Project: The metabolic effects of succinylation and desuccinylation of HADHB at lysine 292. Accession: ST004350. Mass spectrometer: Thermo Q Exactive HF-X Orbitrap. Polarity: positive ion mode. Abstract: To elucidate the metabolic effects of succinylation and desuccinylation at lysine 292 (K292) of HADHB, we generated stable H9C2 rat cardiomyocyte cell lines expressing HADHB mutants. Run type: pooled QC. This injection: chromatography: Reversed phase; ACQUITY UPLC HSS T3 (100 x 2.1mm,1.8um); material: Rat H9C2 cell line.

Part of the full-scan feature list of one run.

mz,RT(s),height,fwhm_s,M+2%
286.311,376,4.9e6,7,-
274.184,376,4.6e6,10,-
295.227,376,1.9e6,11,-
796.599,376,1.8e6,5,-
322.258,376,1.5e6,5,-
260.237,376,1.4e6,6,-
327.214,376,1.3e6,5,-
277.216,376,1.1e6,6,-
305.231,376,9.7e5,4,-
372.243,377,7.7e6,7,-
526.315,377,5.6e6,26,-
231.138,377,4.8e6,5,-
249.149,377,2.7e6,7,-
745.560,377,2.5e6,14,-
723.508,377,2.1e6,8,-
510.354,377,1.2e6,16,-
81.045,377,9.0e5,7,-
120.966,377,8.9e5,7,-
385.273,377,7.9e5,8,-
331.002,378,9.1e6,6,-
251.000,378,4.3e6,5,-
339.290,378,3.5e6,29,-
252.997,378,2.8e6,5,-
832.578,378,2.4e6,10,-
627.537,378,2.2e6,18,-
302.215,378,1.6e6,3,-
362.305,378,1.5e6,5,-
371.101,378,1.2e6,11,-
309.205,378,1.1e6,6,-
410.311,378,1.1e6,4,-
299.257,378,1.0e6,5,-
186.076,378,8.9e5,19,-
757.626,378,8.6e5,13,-
147.081,379,3.6e6,4,-
255.195,379,3.3e6,6,-
235.133,379,1.7e6,7,-
779.583,379,1.6e6,4,-
274.092,379,1.6e6,27,-
523.358,379,1.2e6,4,-
258.279,379,4.9e6,10,-
212.201,379,2.3e6,4,-
368.110,379,2.1e6,4,-
529.314,379,1.3e6,17,-
583.325,379,1.1e6,17,-
108.045,379,1.0e6,21,-
703.652,379,1.0e6,10,-
201.149,379,9.8e5,4,-
125.000,379,7.7e5,10,-
341.305,380,2.5e6,40,-
229.086,380,2.4e6,4,-
146.096,380,1.4e6,3,-
148.060,380,1.2e6,17,-
155.107,380,1.1e6,3,-
105.070,381,6.0e6,11,-
480.307,381,5.6e6,13,-
759.634,381,2.4e6,21,-
77.540,381,1.9e6,4,-
438.350,381,1.6e6,11,-
315.142,381,1.3e6,4,-
371.327,381,1.3e6,4,-
328.320,381,1.1e6,11,-
401.342,381,1.1e6,6,-
284.295,381,1.1e6,16,-
181.122,381,9.8e5,7,-
448.231,382,7.0e6,7,-
426.260,382,4.5e6,6,-
195.138,382,3.2e6,5,-
279.123,382,2.8e6,6,-
544.340,382,2.6e6,14,-
467.331,382,2.6e6,31,-
219.138,382,2.3e6,5,-
251.146,382,2.3e6,5,-
550.278,382,2.3e6,8,-
740.527,382,1.5e6,4,-
715.573,382,1.4e6,4,-
763.596,382,6.7e6,7,-
744.556,382,5.1e6,17,-
359.258,382,4.1e6,7,-
774.537,382,3.7e6,22,-
490.290,382,2.5e6,6,-
242.284,382,2.3e6,25,-
627.529,382,2.2e6,10,-
420.341,382,1.7e6,4,-
352.176,382,1.4e6,3,-
320.258,382,1.4e6,3,-
311.222,382,1.3e6,23,-
253.144,382,1.2e6,6,-
101.071,382,1.2e6,23,-
129.066,382,1.1e6,23,-
77.542,382,1.1e6,4,-
394.316,382,1.0e6,7,-
331.093,383,6.8e6,6,-
115.054,383,5.2e6,6,-
338.196,383,4.5e6,6,-
117.070,383,3.9e6,6,-
770.572,383,3.3e6,7,-
295.260,383,2.8e6,7,-
733.620,383,2.4e6,20,-
313.322,383,2.1e6,7,-
352.306,383,1.9e6,16,-
83.050,383,1.7e6,4,-
528.270,383,1.6e6,4,-
603.534,383,1.6e6,21,-
761.503,383,1.5e6,22,-
130.159,383,1.3e6,24,-
790.539,383,1.1e6,15,-
118.065,384,7.7e6,9,-
318.192,384,3.4e6,7,-
113.060,384,3.3e6,7,-
295.118,384,2.9e6,6,-
103.805,384,2.9e6,6,-
792.583,384,2.9e6,7,-
779.571,384,2.3e6,9,-
627.537,384,2.2e6,8,-
129.054,384,2.0e6,4,-
106.065,384,1.9e6,16,-
730.601,384,1.6e6,20,-
714.494,385,4.8e6,4,-
103.800,385,4.2e6,6,-
121.101,385,3.6e6,13,-
132.081,385,2.7e6,8,-
267.158,385,2.0e6,6,-
274.145,385,2.0e6,8,-
151.148,385,1.7e6,9,-
482.362,385,1.6e6,16,-
108.057,385,1.5e6,4,-
812.684,385,1.4e6,4,-
734.645,385,1.4e6,13,-
256.226,385,8.6e6,7,-
397.200,385,4.2e6,5,-
525.304,385,2.2e6,28,-
104.062,385,2.1e6,4,-
263.128,385,1.9e6,3,-
111.044,385,1.6e6,4,-
176.107,385,1.5e6,5,-
251.201,385,1.5e6,30,-
85.029,385,1.3e6,4,-
299.149,386,8.6e6,6,-
186.185,386,8.6e6,5,-
120.102,386,2.4e6,19,-
371.219,386,2.4e6,8,-
151.032,386,2.2e6,5,-
115.087,386,2.0e6,132,-
221.154,386,2.0e6,4,-
165.076,386,1.9e6,4,-
295.190,386,1.5e6,5,-
313.236,386,1.4e6,11,-
272.259,386,1.2e6,5,-
190.150,386,1.1e6,16,-
794.599,387,5.6e6,16,-
792.596,387,4.2e6,4,-
214.253,387,3.9e6,12,-
311.257,387,3.4e6,7,-
692.525,387,3.4e6,9,-
291.243,387,3.4e6,5,-
272.295,387,3.2e6,17,-
208.206,387,2.6e6,4,-
846.654,387,2.0e6,16,-
799.673,387,1.9e6,13,-
295.227,387,1.6e6,4,-
82.951,387,1.1e6,4,-
78.287,387,1.1e6,11,-
90.065,387,9.7e5,7,-
722.504,387,5.7e6,37,-
125.096,387,5.3e6,7,-
268.227,387,5.1e6,6,-
149.132,387,3.3e6,5,-
796.586,387,3.2e6,16,-
727.547,387,3.0e6,32,-
279.231,387,3.0e6,10,-
508.373,387,2.9e6,7,-
288.253,387,2.6e6,4,-
358.368,387,2.2e6,19,-
771.572,387,1.8e6,16,-
183.080,387,1.8e6,11,-
506.324,387,1.6e6,7,-
81.507,387,1.5e6,11,-
524.300,388,8.0e6,31,-
725.527,388,7.7e6,44,-
297.242,388,7.4e6,9,-
813.684,388,6.8e6,31,-
285.204,388,5.3e6,5,-
738.541,388,3.1e6,40,-
195.123,388,2.7e6,9,-
151.097,388,2.0e6,7,-
538.444,388,1.8e6,13,-
235.106,388,1.4e6,4,-
101.071,388,1.1e6,7,-
107.070,388,9.9e5,13,-
250.119,389,3.3e6,5,-
198.185,389,2.4e6,10,-
245.733,389,1.3e6,11,-
329.229,390,8.0e6,6,-
811.677,390,3.5e6,33,-
417.282,390,2.7e6,5,-
550.278,390,2.3e6,9,-
476.279,390,1.9e6,7,-
175.890,390,1.6e6,31,-
175.897,390,1.2e6,28,-
373.255,390,8.5e6,5,-
